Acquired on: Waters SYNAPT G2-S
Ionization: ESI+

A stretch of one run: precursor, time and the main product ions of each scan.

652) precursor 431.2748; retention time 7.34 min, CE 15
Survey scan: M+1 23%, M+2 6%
strong (>30%): 155.0691 198.8938 230.1076 233.1134 245.0352 249.9237 254.8892 271.8380 299.7573 299.9051 314.9936 317.1281 332.8642 391.1654

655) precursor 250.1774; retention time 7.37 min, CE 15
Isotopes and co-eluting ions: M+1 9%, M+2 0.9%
strong (>30%): 132.9039 149.9068 190.9330 250.1784
medium (5-30%): 78.0353 133.1044 136.0979 167.9177 172.1551 172.8728 184.8499 184.8819 185.9297 212.0562

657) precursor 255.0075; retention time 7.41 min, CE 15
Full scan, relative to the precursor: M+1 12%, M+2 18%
strong (>30%): 76.9335 115.0517 127.0566 133.0000 153.0698 165.0699 170.1081 171.8514 182.0099 197.1379 210.0527 215.0204 215.8907 249.8343

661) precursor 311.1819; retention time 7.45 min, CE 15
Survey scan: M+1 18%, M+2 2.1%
strong (>30%): 141.0578 194.8735 280.2090 305.9821
medium (5-30%): 130.0641 140.9542 150.0113 193.0286 202.9501 210.8707 211.1443 213.8198 222.1249 227.8814

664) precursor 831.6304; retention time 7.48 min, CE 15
strong (>30%): 157.2019
medium (5-30%): 232.8672 269.1199 331.7039 506.2462 659.2865 671.7910 673.0554 673.3024 701.7302 704.6957 793.7654 794.7620 799.9825

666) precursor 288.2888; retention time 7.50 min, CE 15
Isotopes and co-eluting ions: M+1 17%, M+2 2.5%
strong (>30%): 288.2888
medium (5-30%): 53.9344 70.0638 73.0142 76.0888 81.9147 81.9466 98.0689 106.0851 125.8268 145.9504 149.9974 198.7763 281.1768

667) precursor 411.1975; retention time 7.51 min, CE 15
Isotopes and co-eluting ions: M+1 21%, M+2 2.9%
strong (>30%): 411.1988
medium (5-30%): 90.0872 93.0715 106.0727 128.0626 147.1157 157.9827 162.9449 185.1379 219.8492 283.0351 301.8049 302.1424 408.3108

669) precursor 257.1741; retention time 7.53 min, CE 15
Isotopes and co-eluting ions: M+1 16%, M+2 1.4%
strong (>30%): 77.0802 91.0536 139.8691 155.0854 157.1006 157.1081 178.0809 200.0692 200.1263 206.9881 213.1129 215.1170 225.2433 243.1401

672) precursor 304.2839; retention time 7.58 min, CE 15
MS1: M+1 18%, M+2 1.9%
strong (>30%): 256.2629 304.2834
medium (5-30%): 88.0760 257.2648 257.2705
weak (<5%): 68.9728 74.0603 79.9079 118.0861 127.9970 203.1803 255.0641 258.2678 286.2742

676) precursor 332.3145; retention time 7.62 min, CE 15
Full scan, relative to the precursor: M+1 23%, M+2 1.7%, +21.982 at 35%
strong (>30%): 123.0315 162.0514 202.8272 221.0255 232.8277 249.8329 257.3094 262.9669 270.2718 273.2310 273.8572 291.1360 296.3010 325.3561

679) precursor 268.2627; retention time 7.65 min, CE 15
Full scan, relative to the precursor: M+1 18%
strong (>30%): 167.0875 268.2604 268.2667
medium (5-30%): 88.0752 91.0531 131.0984 135.0361 141.0603 170.0953 208.0532 211.7677 236.1234 237.1604 241.1538

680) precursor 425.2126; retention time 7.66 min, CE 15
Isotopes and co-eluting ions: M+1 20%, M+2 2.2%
strong (>30%): 95.0834 132.0890 159.0802 163.0035 163.1150 165.0190 175.0426 186.0815 212.2214 267.1051 275.1622 310.2438 346.7249 425.2144

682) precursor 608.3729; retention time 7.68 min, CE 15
strong (>30%): 608.3731
medium (5-30%): 87.0450
weak (<5%): 239.1268 290.0533 340.7950 379.7934 436.8668 470.1389 503.8982 544.4628 559.7040 569.3467 573.3577 587.4779

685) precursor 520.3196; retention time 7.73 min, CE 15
strong (>30%): 520.3199
medium (5-30%): 326.1807 446.0101
weak (<5%): 88.0214 240.1984 341.9032 357.1800 383.2462 391.2256 427.2652 437.7682 437.9893 450.0615 491.8080

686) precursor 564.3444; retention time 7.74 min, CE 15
strong (>30%): 184.0734 564.3455
medium (5-30%): 86.0965 98.9851 125.0008 226.0787 262.9107 311.9323 336.9867 399.9606 548.3101 549.3112
weak (<5%): 403.1521 423.2285

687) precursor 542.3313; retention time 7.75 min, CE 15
strong (>30%): 184.0745 542.3265
medium (5-30%): 88.0213 89.0078 104.1056 125.0011 184.0687 290.0800 313.9272 428.0250 447.9401 477.7935 506.0172 518.6013

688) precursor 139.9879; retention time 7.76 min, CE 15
strong (>30%): 98.9615 102.9259

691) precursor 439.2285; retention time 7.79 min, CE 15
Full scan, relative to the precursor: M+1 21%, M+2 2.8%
strong (>30%): 439.2292
weak (<5%): 211.0971 229.1401 229.1469 239.1621 251.1279 265.0571 296.8131 303.8284 385.8238 386.1758 386.3077 407.7145 414.6706

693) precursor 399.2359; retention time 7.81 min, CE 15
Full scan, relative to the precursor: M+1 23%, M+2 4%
strong (>30%): 126.0267 140.0719 154.9035 184.0731 184.8853 200.1185 245.1048 246.0471 265.2677 269.0667 288.8287 295.0311 319.1119 320.7530

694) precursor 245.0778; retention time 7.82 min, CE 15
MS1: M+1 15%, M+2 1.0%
strong (>30%): 105.0709 106.0749 120.0822 121.0734 144.0568 173.0931 178.0755 180.0793 197.2173 200.7875 205.9424
medium (5-30%): 128.0625 165.0186 205.9487

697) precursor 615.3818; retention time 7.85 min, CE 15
strong (>30%): 615.3784
medium (5-30%): 460.3029 498.1474 499.1570 557.1592 557.1685 558.1644
weak (<5%): 263.8938 422.1872 429.0522 502.1112 520.8047 586.8358 613.8566

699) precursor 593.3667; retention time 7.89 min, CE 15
strong (>30%): 297.9224
medium (5-30%): 88.0216 178.9367 218.9547 221.9774 233.9776 298.9222 593.3698
weak (<5%): 144.9499

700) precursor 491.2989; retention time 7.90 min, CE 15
strong (>30%): 491.2988
medium (5-30%): 145.1261
weak (<5%): 90.9785 101.0043 167.0856 176.1206 213.1102 220.9366 291.1959 337.0765 348.7872 386.3152 451.2781 475.6996

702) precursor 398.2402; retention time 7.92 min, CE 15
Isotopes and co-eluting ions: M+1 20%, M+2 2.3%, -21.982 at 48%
strong (>30%): 398.2403

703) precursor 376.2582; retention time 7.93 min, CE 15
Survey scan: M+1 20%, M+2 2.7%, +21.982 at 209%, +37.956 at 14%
strong (>30%): 376.2582
medium (5-30%): 209.1283 275.1753 292.2000 293.1844 302.1859
weak (<5%): 125.0714 209.1234 210.1311 218.1297 219.1137 292.2066 294.1931 303.1902

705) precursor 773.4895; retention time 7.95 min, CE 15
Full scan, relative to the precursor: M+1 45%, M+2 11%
strong (>30%): 263.1486 310.9235 319.1772 395.3900 404.8120 635.2120 664.3490 676.4999 691.2925 744.3823 747.4529 761.5027 768.4091 769.2202

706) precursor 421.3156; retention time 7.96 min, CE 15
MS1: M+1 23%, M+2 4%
strong (>30%): 260.1346 376.2545 376.2647 377.2624
medium (5-30%): 184.8877 191.1177 214.2481 229.0715 247.1058 292.1996 292.7942 341.2646 376.8417 412.2114

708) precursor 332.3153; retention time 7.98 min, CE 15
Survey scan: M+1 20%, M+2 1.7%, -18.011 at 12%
strong (>30%): 284.2923 332.3137
medium (5-30%): 88.0757 91.0535 124.0216 167.9937 199.0791 203.8034 285.2928 285.2998 295.3646 300.3411 314.3008
weak (<5%): 122.0846

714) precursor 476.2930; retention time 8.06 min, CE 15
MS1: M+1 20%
strong (>30%): 476.2911
weak (<5%): 69.0615 125.9895 191.1461 196.1567 214.0162 215.8662 233.7650 331.1245 343.8715 398.3383 417.2083 432.1694 444.8837

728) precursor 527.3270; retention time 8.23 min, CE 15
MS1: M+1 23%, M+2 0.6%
strong (>30%): 527.3268
weak (<5%): 464.6986

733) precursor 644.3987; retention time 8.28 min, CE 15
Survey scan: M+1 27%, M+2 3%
strong (>30%): 644.3990
weak (<5%): 643.3879 644.5593

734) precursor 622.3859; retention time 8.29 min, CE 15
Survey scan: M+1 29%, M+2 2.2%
strong (>30%): 622.3864
medium (5-30%): 622.7076
weak (<5%): 621.4162 622.3455 622.4275

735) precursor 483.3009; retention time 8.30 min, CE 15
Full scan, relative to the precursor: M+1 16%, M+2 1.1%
strong (>30%): 483.3014
weak (<5%): 314.3073 473.3998

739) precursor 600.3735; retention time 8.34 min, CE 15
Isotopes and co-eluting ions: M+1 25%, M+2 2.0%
strong (>30%): 600.3738
weak (<5%): 579.3506

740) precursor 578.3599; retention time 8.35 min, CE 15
strong (>30%): 578.3604
weak (<5%): 563.2667

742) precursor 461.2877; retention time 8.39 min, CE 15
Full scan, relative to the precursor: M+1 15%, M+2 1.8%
strong (>30%): 461.2889
weak (<5%): 91.0541 135.0813 247.0577 259.1478 352.7247 359.1959 359.2131 366.2287 432.2525 433.2357 438.7677 453.2828 457.4403

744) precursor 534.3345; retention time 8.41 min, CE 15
strong (>30%): 534.3341
weak (<5%): 475.2424

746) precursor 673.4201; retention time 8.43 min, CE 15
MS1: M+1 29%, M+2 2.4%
strong (>30%): 673.4206
weak (<5%): 672.0736 672.4171 673.4692

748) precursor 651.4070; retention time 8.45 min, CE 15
strong (>30%): 651.4072
weak (<5%): 106.0523

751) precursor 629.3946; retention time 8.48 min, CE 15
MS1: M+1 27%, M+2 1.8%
strong (>30%): 629.3948
weak (<5%): 79.8246

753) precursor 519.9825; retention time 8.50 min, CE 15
strong (>30%): 184.0734 519.9833
medium (5-30%): 86.0971 125.0006 185.0781
weak (<5%): 60.0814 98.9854 166.0598 185.0720 186.0798 496.5063

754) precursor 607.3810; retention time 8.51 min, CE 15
strong (>30%): 607.3818
weak (<5%): 607.7039

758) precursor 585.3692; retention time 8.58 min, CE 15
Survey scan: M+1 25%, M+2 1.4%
strong (>30%): 585.3693
weak (<5%): 584.0163

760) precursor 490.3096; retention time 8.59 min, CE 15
strong (>30%): 490.3094
weak (<5%): 86.0956 125.0007 146.0442 163.0175 177.1432 184.0730 269.1738 423.1043 431.2573 474.4642 476.3087 476.3221 485.5927

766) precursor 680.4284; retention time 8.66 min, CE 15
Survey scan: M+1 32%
strong (>30%): 680.4292
medium (5-30%): 679.4564
weak (<5%): 679.4183 679.9258 680.3870 680.4711 680.7456 680.7590

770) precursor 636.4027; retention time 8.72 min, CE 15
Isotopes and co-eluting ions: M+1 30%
strong (>30%): 636.4031
medium (5-30%): 636.7283
weak (<5%): 635.4211 635.4376 636.4473 636.7167

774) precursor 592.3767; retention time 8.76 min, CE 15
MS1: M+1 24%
strong (>30%): 592.3772
weak (<5%): 533.2631

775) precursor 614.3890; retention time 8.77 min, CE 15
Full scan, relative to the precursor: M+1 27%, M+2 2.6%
strong (>30%): 614.3896
weak (<5%): 305.9804

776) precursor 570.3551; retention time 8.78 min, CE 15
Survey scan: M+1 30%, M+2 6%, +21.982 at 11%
strong (>30%): 570.3633
weak (<5%): 184.0742

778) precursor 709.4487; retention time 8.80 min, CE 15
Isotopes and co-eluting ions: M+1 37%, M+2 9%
strong (>30%): 709.4495
weak (<5%): 708.4384 709.4100 709.7725

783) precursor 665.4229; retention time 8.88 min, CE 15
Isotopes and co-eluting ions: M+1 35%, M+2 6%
strong (>30%): 665.4233
weak (<5%): 665.7583

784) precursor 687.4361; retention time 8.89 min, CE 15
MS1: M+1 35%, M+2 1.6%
strong (>30%): 687.4355
weak (<5%): 677.7101

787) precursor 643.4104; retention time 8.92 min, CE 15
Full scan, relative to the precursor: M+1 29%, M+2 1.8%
strong (>30%): 643.4101
weak (<5%): 641.7309

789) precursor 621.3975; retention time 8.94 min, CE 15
strong (>30%): 621.3975
weak (<5%): 621.8658

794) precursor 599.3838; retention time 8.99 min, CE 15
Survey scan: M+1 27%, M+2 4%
strong (>30%): 599.3844
weak (<5%): 598.0413 598.3724

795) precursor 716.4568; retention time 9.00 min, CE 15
strong (>30%): 716.4562
weak (<5%): 715.2625 715.4508 715.7527 716.1996 716.2346 716.5159 716.7548

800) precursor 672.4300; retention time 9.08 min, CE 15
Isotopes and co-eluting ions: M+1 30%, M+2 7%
strong (>30%): 672.4308
weak (<5%): 671.4203 672.3824 672.8319

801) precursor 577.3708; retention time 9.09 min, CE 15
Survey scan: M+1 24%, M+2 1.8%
strong (>30%): 577.3708
weak (<5%): 89.0598 301.1408

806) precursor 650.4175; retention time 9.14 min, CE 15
strong (>30%): 650.4178
weak (<5%): 650.0715 650.7433

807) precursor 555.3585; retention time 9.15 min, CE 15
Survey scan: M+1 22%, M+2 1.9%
strong (>30%): 555.3580
weak (<5%): 446.2727 534.3372

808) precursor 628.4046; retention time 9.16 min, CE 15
strong (>30%): 628.4050
weak (<5%): 628.4396 628.8245

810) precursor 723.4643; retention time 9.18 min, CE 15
strong (>30%): 723.4639
weak (<5%): 87.0441 89.0599 133.0870 184.0709 248.2053 291.2317 563.0978 700.0955 703.2473 704.1075 706.4751 711.0351 713.2379

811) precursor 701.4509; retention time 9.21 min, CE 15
strong (>30%): 701.4511
weak (<5%): 184.0726

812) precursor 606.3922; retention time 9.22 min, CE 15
strong (>30%): 606.3917
weak (<5%): 606.0487 606.4342 606.7130

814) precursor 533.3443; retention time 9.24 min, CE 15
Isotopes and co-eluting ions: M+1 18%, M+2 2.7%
strong (>30%): 473.2628 533.3454
medium (5-30%): 104.1080 184.0725 327.2884 474.2658 475.2651
weak (<5%): 81.0696 86.0955 146.9823 328.2902 474.2521 499.7944 510.3407

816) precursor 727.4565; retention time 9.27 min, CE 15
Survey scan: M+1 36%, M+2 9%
strong (>30%): 727.4566
weak (<5%): 641.3476 642.3499

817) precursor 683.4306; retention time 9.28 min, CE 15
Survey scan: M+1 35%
strong (>30%): 683.4309
weak (<5%): 597.3224 598.3246

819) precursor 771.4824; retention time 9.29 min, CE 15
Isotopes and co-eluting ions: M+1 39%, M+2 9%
strong (>30%): 771.4817
weak (<5%): 685.3740 739.3121

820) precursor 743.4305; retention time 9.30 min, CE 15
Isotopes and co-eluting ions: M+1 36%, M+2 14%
strong (>30%): 743.4290
weak (<5%): 151.1135 343.2240 447.7558 544.6404 647.9020 684.4059 685.4336 708.4643 711.4435 729.2194 733.1497 734.9346 734.9644

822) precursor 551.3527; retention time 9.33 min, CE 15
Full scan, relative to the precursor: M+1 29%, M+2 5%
strong (>30%): 551.3531
weak (<5%): 199.0938 287.1458 425.2126 465.2443 466.2475

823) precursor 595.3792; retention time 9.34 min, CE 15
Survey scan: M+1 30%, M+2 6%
strong (>30%): 595.3789
weak (<5%): 243.1204 469.2364 509.2695 510.2723

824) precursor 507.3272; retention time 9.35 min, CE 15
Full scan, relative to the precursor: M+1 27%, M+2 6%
strong (>30%): 507.3269
weak (<5%): 171.0626 243.1196 381.1879 421.2186 422.2211

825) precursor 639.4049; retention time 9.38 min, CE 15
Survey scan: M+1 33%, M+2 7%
strong (>30%): 639.4044
weak (<5%): 199.0938 287.1462

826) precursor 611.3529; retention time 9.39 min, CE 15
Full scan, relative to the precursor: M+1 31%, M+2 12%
strong (>30%): 611.3524
weak (<5%): 89.0587 191.1134 469.7625 537.1105 547.9467 563.3346 590.1381 592.0327 592.3698 594.3937 595.6166 597.8376 606.3382

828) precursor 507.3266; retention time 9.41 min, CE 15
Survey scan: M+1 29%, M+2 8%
strong (>30%): 507.3268
weak (<5%): 171.0638 243.1188 381.1868 421.2158

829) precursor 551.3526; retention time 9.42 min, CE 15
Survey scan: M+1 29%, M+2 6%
strong (>30%): 551.3519
weak (<5%): 124.9989 184.0719 199.0950 240.1025 254.0043 282.0023

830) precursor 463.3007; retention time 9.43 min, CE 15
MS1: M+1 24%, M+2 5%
strong (>30%): 463.3004
medium (5-30%): 167.9934
weak (<5%): 81.0714 215.0830 279.2273 337.1595 337.1660 338.1666 446.2127

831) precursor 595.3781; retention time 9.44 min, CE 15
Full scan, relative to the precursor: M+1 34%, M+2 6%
strong (>30%): 595.3790
weak (<5%): 89.0586 155.0690 213.1080 243.1211 244.1219 303.1263 375.1965 406.9927 490.2864 517.0138 562.8705 581.3552 581.3675

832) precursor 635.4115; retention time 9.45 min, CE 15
strong (>30%): 635.4120
weak (<5%): 89.0608 184.0727 255.2292 283.2644 291.2356 519.2651 535.3073 563.1044 596.1533 596.2161 621.7873 628.5279 629.3748

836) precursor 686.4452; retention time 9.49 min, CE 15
strong (>30%): 686.4456
weak (<5%): 89.0596 184.0730 482.5572 487.2721 546.3519 548.9448 622.3736 626.3823 630.1317 659.5417 661.9627 666.2573 683.6812

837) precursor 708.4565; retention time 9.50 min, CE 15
strong (>30%): 708.4571
weak (<5%): 89.0594 514.3039 526.8243 575.0535 583.0009 664.3964 674.4236 685.2866 699.7548 700.4724 701.7145 703.9368 706.6555

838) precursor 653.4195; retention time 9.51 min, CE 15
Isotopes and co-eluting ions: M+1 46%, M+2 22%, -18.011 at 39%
strong (>30%): 653.4195
weak (<5%): 213.1107 287.1460 455.8384 553.2856 553.2949 554.2898 554.3091 629.3934 633.7566 641.3997 642.2261 642.4075 642.7877

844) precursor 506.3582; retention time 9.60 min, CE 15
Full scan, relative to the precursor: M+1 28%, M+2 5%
strong (>30%): 506.3576
medium (5-30%): 86.0985 124.9997 163.0165 447.2806 462.2657
weak (<5%): 97.1026 109.1020 125.1032 166.0655 181.0249 444.2542 461.2662 463.2580

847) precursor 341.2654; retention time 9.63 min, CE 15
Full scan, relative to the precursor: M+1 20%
strong (>30%): 341.2650
weak (<5%): 69.0706 83.0870 93.0730 119.0570 122.0095 134.0937 144.0819 156.8843 160.1207 218.1001 257.8235 265.1799 314.1001

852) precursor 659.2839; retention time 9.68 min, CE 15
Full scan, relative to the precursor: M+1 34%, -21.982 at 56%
strong (>30%): 659.2835
weak (<5%): 89.0602 133.0863 382.2172 392.2338 433.2676 454.2724 557.0662 619.8740 635.3876 636.1456 646.3782 646.4037 649.2700

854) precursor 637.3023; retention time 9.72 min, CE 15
strong (>30%): 463.4388 475.5375 481.8925 568.5068 570.3502 584.0215 585.1577 621.5604 622.1360 626.2388 626.7380 629.2079 629.7015 635.1857

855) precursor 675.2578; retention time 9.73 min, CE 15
strong (>30%): 184.0736
medium (5-30%): 531.3255 541.6201 563.1014 583.9574 600.8666 623.7706 635.8782 646.2174 653.5900 657.0169 659.0029 667.1124 673.4009

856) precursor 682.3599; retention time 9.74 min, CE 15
strong (>30%): 89.0606 420.2361 484.0323 563.3398 577.3607 636.3884 636.9615 654.3405 659.3998 659.9852 660.7512 663.0853 674.7037 675.5290

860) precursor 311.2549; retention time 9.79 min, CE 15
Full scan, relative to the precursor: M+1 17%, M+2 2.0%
strong (>30%): 311.2527
medium (5-30%): 82.0745 95.0868 96.0887 109.0701 121.1029 166.0778 166.1291 185.1286 244.0235 261.1001 292.2335
weak (<5%): 144.0906 153.1261

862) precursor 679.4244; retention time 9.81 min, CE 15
strong (>30%): 593.6069 596.7939 668.8300 670.4172 677.9089 679.4150
medium (5-30%): 213.1111 496.3194 498.3542 545.0858 596.3776 653.8095 655.6095 674.0150

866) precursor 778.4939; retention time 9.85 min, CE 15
strong (>30%): 778.4832
medium (5-30%): 548.0031 700.1041 736.6296 742.4584 744.2592 744.4684 753.4697 753.6592 758.7447 758.7905 765.8021 768.0826 770.7791
